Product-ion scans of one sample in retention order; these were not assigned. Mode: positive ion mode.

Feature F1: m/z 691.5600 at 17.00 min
184.0478 = 100
185.0097 = 26
186.0256 = 11
566.5451 = 2
567.4641 = 1
672.6036 = 6
673.5468 = 11

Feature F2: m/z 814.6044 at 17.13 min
146.9814 = 37
148.8431 = 4
184.0730 = 76
306.9711 = 3
336.1250 = 3
341.7386 = 4
609.4871 = 18
631.4687 = 100
674.3204 = 4
754.5005 = 6
755.4612 = 15
765.1513 = 5

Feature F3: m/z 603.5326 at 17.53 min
135.1570 = 4
137.0682 = 3
149.1053 = 6
161.1454 = 3
163.1121 = 6
175.1969 = 6
191.1416 = 3
245.2801 = 9
249.1722 = 6
263.2289 = 37
265.2792 = 3
267.2520 = 19
301.2410 = 4
319.2672 = 40
341.3162 = 5
529.4885 = 11
547.5945 = 4
603.5250 = 100

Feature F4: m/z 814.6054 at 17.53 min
95.9877 = 5
119.0387 = 4
184.0732 = 100
202.1427 = 6
272.3376 = 5
292.6970 = 4
341.3054 = 14
342.3046 = 16
458.9954 = 6
502.3302 = 12
503.3385 = 5
508.6165 = 5
629.5399 = 25
632.6065 = 5
656.4861 = 6
672.1359 = 5
737.2987 = 6
796.5763 = 7

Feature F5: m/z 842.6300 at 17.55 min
464.3337 = 10
502.3944 = 9
538.3984 = 4
599.7078 = 4
600.3318 = 13
603.6701 = 19
604.6366 = 11
659.5198 = 9
757.7073 = 46
771.5843 = 5
782.5821 = 18
783.6091 = 36
784.5761 = 91
804.6457 = 100
805.5657 = 34
806.4716 = 14
824.5787 = 7
825.4656 = 5

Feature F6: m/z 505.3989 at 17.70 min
137.1233 = 4
265.2847 = 11
281.1873 = 4
282.2032 = 4
316.9740 = 4
329.3763 = 10
362.4323 = 5
403.3937 = 5
444.8209 = 5
448.4143 = 5
449.4099 = 6
475.5503 = 7
483.9628 = 7
486.3034 = 9
487.4651 = 35
488.5521 = 21
496.8948 = 100
497.5746 = 29

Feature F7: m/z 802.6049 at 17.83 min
104.1066 = 7
136.8594 = 5
146.9819 = 27
182.7774 = 4
184.0730 = 100
185.0767 = 11
333.9321 = 4
372.0532 = 5
415.3671 = 5
444.2187 = 28
445.2219 = 19
502.3331 = 9
597.5035 = 5
618.5239 = 12
619.5278 = 71
682.4391 = 8
683.4479 = 14
720.4443 = 10

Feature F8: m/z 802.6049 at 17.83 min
184.1329 = 2
444.2707 = 1
502.5898 = 1
503.4160 = 2
619.6420 = 3
682.5599 = 1
683.6395 = 1
720.5202 = 2
742.5570 = 15
743.5978 = 25
744.6312 = 100
766.6575 = 1
767.6075 = 1
783.8589 = 1
784.6616 = 1
802.5960 = 4

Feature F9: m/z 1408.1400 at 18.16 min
367.1742 = 1
685.6378 = 3
686.6426 = 3
703.7411 = 100
704.6428 = 99
705.5741 = 23
706.6165 = 1
717.6390 = 4
718.6378 = 5
807.7223 = 1
886.7561 = 58
887.7126 = 77
888.6608 = 22
889.6523 = 1

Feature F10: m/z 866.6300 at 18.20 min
307.2750 = 4
347.1113 = 3
763.2631 = 1
806.5252 = 1
807.7276 = 12
808.6506 = 100
809.2681 = 2
848.6830 = 12
849.6517 = 2

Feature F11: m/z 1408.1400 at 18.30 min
367.2088 = 2
685.6068 = 2
686.6206 = 3
703.6630 = 90
704.6276 = 100
705.6281 = 23
717.6712 = 4
718.6377 = 4
719.8019 = 1
807.7700 = 1
886.6704 = 56
887.7046 = 82
888.7013 = 21

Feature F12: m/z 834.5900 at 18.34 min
184.0793 = 100
185.0555 = 23
186.0784 = 10
523.3054 = 1
551.4172 = 1
552.5126 = 1
816.8452 = 1

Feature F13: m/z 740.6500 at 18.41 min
184.0993 = 100
185.0433 = 25
186.0464 = 8
599.5479 = 3
710.9101 = 9
721.6943 = 2
722.7161 = 16

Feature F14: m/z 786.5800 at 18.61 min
124.9996 = 3
184.0731 = 100
185.0766 = 41
186.0774 = 38
187.0811 = 7
188.0824 = 1
645.4834 = 2

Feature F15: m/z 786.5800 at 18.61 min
184.0323 = 100
185.0534 = 40
186.0287 = 34
187.0521 = 8
188.0347 = 1
529.3340 = 1
645.4025 = 4
743.4265 = 5

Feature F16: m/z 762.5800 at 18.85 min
124.9995 = 3
127.0038 = 1
184.0730 = 100
185.0766 = 43
186.0774 = 44
187.0809 = 9
188.0816 = 1

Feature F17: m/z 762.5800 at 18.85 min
184.0739 = 100
185.0402 = 49
186.0720 = 49
187.0876 = 10

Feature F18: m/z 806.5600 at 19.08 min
146.9815 = 57
184.0730 = 8
465.2369 = 3
467.2535 = 1
601.5186 = 30
623.5004 = 100
747.4922 = 47
806.5655 = 24

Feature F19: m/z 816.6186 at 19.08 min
184.0750 = 100
502.3285 = 6
504.3918 = 16
505.3629 = 4
506.2754 = 6
526.5005 = 5
527.4258 = 2
528.5582 = 2
550.4368 = 13
634.7042 = 2
664.1697 = 3
674.7744 = 20
675.5366 = 33
676.5721 = 2
688.3525 = 2
757.5969 = 10
758.6318 = 56
799.6277 = 9

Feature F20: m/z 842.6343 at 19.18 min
91.9904 = 4
92.8636 = 5
144.9141 = 6
146.9816 = 35
184.0727 = 100
192.9670 = 5
244.9706 = 6
274.2355 = 5
546.6376 = 5
598.6268 = 6
600.4138 = 6
637.5200 = 20
659.4994 = 97
783.4822 = 9
820.7650 = 6

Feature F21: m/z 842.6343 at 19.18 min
184.1606 = 2
502.5056 = 1
659.7051 = 12
783.5310 = 100
784.6306 = 79
806.6900 = 1

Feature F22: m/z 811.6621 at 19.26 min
184.0434 = 100
185.0029 = 18
186.0141 = 8
548.3559 = 1
627.6000 = 1
751.4625 = 1
752.5228 = 2
753.6130 = 80
754.5593 = 1

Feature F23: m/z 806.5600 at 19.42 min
146.9815 = 45
184.0732 = 1
441.2371 = 1
491.2528 = 3
601.5184 = 25
623.5002 = 100
747.4921 = 57
806.5655 = 33

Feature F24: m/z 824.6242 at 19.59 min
92.0446 = 4
107.1276 = 5
162.9566 = 4
184.0728 = 100
185.0761 = 15
186.0779 = 7
198.0884 = 34
245.0770 = 4
274.8130 = 4
297.1245 = 5
353.6525 = 4
434.0861 = 4
447.6972 = 4
500.4512 = 4
584.4330 = 4
619.6089 = 4
716.8719 = 4
726.9797 = 4

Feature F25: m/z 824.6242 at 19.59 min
184.1198 = 16
185.1745 = 4
198.1420 = 6
462.3817 = 2
478.3864 = 2
528.3027 = 3
628.5580 = 3
640.6862 = 3
641.5353 = 6
671.4482 = 2
683.1228 = 2
696.1451 = 2
700.3635 = 2
712.6062 = 2
764.4618 = 9
765.4877 = 84
766.6025 = 100
807.6447 = 3

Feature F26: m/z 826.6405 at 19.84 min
184.1361 = 24
308.3511 = 15
309.3394 = 6
462.3705 = 12
464.3990 = 13
643.5700 = 18
691.2193 = 7
697.9734 = 10
764.6945 = 10
765.5923 = 8
766.5915 = 6
767.4550 = 77
768.6071 = 100
790.8019 = 11
797.3110 = 13
808.1750 = 13
809.0078 = 16
809.7581 = 14

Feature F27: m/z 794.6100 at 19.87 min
184.0875 = 98
184.9926 = 2
508.3987 = 2
611.5507 = 21
613.6979 = 1
733.6448 = 1
734.7510 = 7
735.5446 = 100
736.5388 = 2

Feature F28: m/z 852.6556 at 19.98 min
464.7475 = 5
490.3659 = 6
554.1920 = 5
669.7265 = 10
673.3554 = 3
711.5636 = 4
750.9617 = 9
764.5303 = 4
767.9912 = 4
777.3425 = 5
792.7410 = 9
793.6492 = 43
794.6632 = 100
795.5397 = 4
816.7964 = 3
822.3756 = 4
824.0535 = 8
832.9771 = 9

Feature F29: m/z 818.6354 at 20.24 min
184.0248 = 14
654.3686 = 1
758.7786 = 1
759.5629 = 11
760.5685 = 100
761.2664 = 2

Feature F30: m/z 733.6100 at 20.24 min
124.9994 = 2
184.0730 = 100
185.0766 = 27
186.0774 = 10

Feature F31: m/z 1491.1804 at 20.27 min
713.7634 = 2
714.6707 = 2
731.6452 = 58
732.6699 = 50
745.7457 = 3
746.6682 = 3
760.6714 = 84
761.6592 = 78
774.6802 = 10
775.6975 = 8
864.7751 = 2
884.6954 = 1
885.7365 = 2
914.7526 = 2
915.7501 = 2
943.7040 = 98
944.7192 = 100
1433.1946 = 2

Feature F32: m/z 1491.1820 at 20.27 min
713.6634 = 2
731.6365 = 54
732.3878 = 1
745.6577 = 3
760.6393 = 84
774.6633 = 9
863.7242 = 1
884.7067 = 1
914.7463 = 2
943.6790 = 100
1432.1974 = 1

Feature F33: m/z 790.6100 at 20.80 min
124.9995 = 3
184.0730 = 100
185.0766 = 41
186.0774 = 38
187.0810 = 8
188.0816 = 1

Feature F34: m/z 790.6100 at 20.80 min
184.0696 = 100
185.0465 = 41
186.0666 = 39
187.0435 = 6
188.0584 = 1
526.4901 = 1

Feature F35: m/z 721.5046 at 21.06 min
124.9992 = 2
184.0729 = 100
185.0767 = 26
186.0773 = 16
187.0804 = 2
280.3002 = 3

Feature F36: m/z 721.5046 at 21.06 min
166.0259 = 1
184.0381 = 100
185.0049 = 30
186.0509 = 18
280.2132 = 2
479.3771 = 4
480.3243 = 3
481.1929 = 1
482.3153 = 1
575.6190 = 3
596.4843 = 4
597.4413 = 7
663.4778 = 1

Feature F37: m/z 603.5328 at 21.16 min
135.1228 = 4
137.0990 = 4
147.1112 = 4
161.0898 = 4
163.0895 = 6
165.1704 = 3
175.1299 = 6
177.1348 = 4
189.1384 = 4
245.2190 = 7
249.1962 = 7
263.2325 = 33
267.2572 = 19
301.3112 = 3
319.2772 = 40
529.4928 = 11
547.5048 = 6
603.5261 = 100

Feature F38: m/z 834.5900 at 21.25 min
146.9816 = 46
469.2697 = 1
491.2535 = 4
528.3451 = 1
629.5500 = 26
651.5311 = 100
775.5240 = 47
834.5978 = 25

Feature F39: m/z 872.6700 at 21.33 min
184.1125 = 5
309.3082 = 3
311.2255 = 2
347.3040 = 3
357.2981 = 4
403.2727 = 5
421.3506 = 6
439.2452 = 17
557.3851 = 10
689.6462 = 3
787.6818 = 3
812.6388 = 6
813.6017 = 28
814.6336 = 100
834.6340 = 29
835.7278 = 9
842.2958 = 2
855.7459 = 4

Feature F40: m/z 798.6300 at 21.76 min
184.0340 = 100
184.9887 = 12
185.9869 = 2
738.6685 = 1

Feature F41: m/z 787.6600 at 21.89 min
184.0365 = 100
185.0936 = 21
186.0951 = 7
727.4772 = 2
768.5620 = 1
769.7484 = 16

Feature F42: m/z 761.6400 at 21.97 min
184.0590 = 100
185.0368 = 28
186.0446 = 11
742.6562 = 3
743.6464 = 19

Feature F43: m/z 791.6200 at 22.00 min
124.9996 = 3
184.0731 = 100
185.0767 = 29
186.0774 = 16
187.0807 = 1

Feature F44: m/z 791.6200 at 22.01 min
184.0434 = 100
185.0550 = 25
186.0212 = 13
506.4175 = 1
525.4282 = 1
526.5187 = 1
762.1684 = 3

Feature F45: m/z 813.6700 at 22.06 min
184.0322 = 100
185.0411 = 17
186.0645 = 2
753.5933 = 8
754.6110 = 2
794.7150 = 24
795.7150 = 8

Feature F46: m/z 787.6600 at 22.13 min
184.0761 = 100
185.0463 = 23
186.0711 = 6
768.6923 = 5
769.7189 = 21

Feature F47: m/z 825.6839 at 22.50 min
184.0549 = 100
185.0597 = 4
641.6749 = 2
642.6407 = 2
764.7375 = 1
765.6968 = 12
766.6534 = 14
795.5030 = 2
796.4576 = 2
807.7740 = 19
825.6763 = 4

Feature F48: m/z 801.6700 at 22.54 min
184.0183 = 100
185.0255 = 16
186.0161 = 2
198.0392 = 2
782.7082 = 21
783.6950 = 9

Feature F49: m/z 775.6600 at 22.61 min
184.0750 = 100
185.0259 = 19
186.0318 = 4
756.7037 = 14
757.6984 = 9

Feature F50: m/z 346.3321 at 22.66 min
93.1239 = 5
95.1169 = 9
96.1306 = 6
97.0722 = 13
98.1111 = 5
109.1455 = 5
114.1458 = 4
121.0967 = 21
123.1432 = 5
139.1490 = 5
149.0879 = 10
158.1926 = 7
253.2597 = 5
254.2789 = 58
271.2842 = 16
272.2928 = 100
328.3155 = 6
346.3317 = 38

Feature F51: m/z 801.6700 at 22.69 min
124.9996 = 2
184.0731 = 100
185.0767 = 19
186.0775 = 6
198.0888 = 28
199.0926 = 2
619.3737 = 1

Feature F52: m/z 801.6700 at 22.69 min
184.0357 = 100
185.0545 = 16
186.0135 = 6
198.0527 = 27
199.0084 = 2
505.8627 = 1
506.9252 = 3
590.6110 = 3
619.4523 = 2
741.7029 = 1
771.3751 = 2
772.1580 = 2
773.7249 = 2
782.7736 = 10
783.7921 = 15
792.5851 = 5
793.2095 = 1
801.6733 = 3

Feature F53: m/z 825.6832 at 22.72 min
184.0254 = 100
185.0945 = 2
642.6832 = 2
765.5556 = 6
766.6661 = 22
769.5717 = 1
795.9266 = 1
796.6681 = 1
807.7367 = 24

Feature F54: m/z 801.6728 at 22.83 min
184.0694 = 100
185.0466 = 19
186.0461 = 4
782.7097 = 14
783.7169 = 11

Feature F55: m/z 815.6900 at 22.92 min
184.0161 = 100
185.0475 = 26
186.0429 = 9
690.5323 = 3
691.5999 = 7
796.6993 = 5
797.6946 = 32
798.7176 = 1

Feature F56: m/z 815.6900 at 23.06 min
184.0477 = 100
185.0463 = 27
186.0655 = 8
796.7328 = 2
797.7086 = 32

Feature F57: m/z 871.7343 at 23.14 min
308.3486 = 4
309.3249 = 7
633.4211 = 5
687.4792 = 5
688.5376 = 100
689.5168 = 18
742.4147 = 5
812.4558 = 46
813.5344 = 38
825.4562 = 4
826.7922 = 4
835.7519 = 6
836.9830 = 5
841.5493 = 6
852.9609 = 6
853.8003 = 4
862.8885 = 7
871.7408 = 46

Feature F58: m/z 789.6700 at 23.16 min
184.0847 = 100
185.0595 = 18
186.0776 = 3
770.7109 = 19
771.7186 = 9

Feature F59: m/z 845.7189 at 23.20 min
184.1277 = 79
186.1434 = 12
530.2098 = 25
530.8679 = 17
607.3103 = 78
630.8127 = 15
631.7951 = 16
635.3514 = 12
660.4630 = 11
662.5571 = 68
789.5512 = 21
794.8252 = 13
809.6176 = 27
816.6580 = 27
827.7410 = 100
828.8199 = 12
836.3585 = 61
837.2614 = 23

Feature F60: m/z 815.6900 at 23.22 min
184.0613 = 100
185.0840 = 29
186.0272 = 9
514.0043 = 2
604.6804 = 2
605.6168 = 1
785.9207 = 1
796.4055 = 1
797.7167 = 35
806.9799 = 1

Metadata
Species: Homo sapiens
MS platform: LTQ Velos ETD
This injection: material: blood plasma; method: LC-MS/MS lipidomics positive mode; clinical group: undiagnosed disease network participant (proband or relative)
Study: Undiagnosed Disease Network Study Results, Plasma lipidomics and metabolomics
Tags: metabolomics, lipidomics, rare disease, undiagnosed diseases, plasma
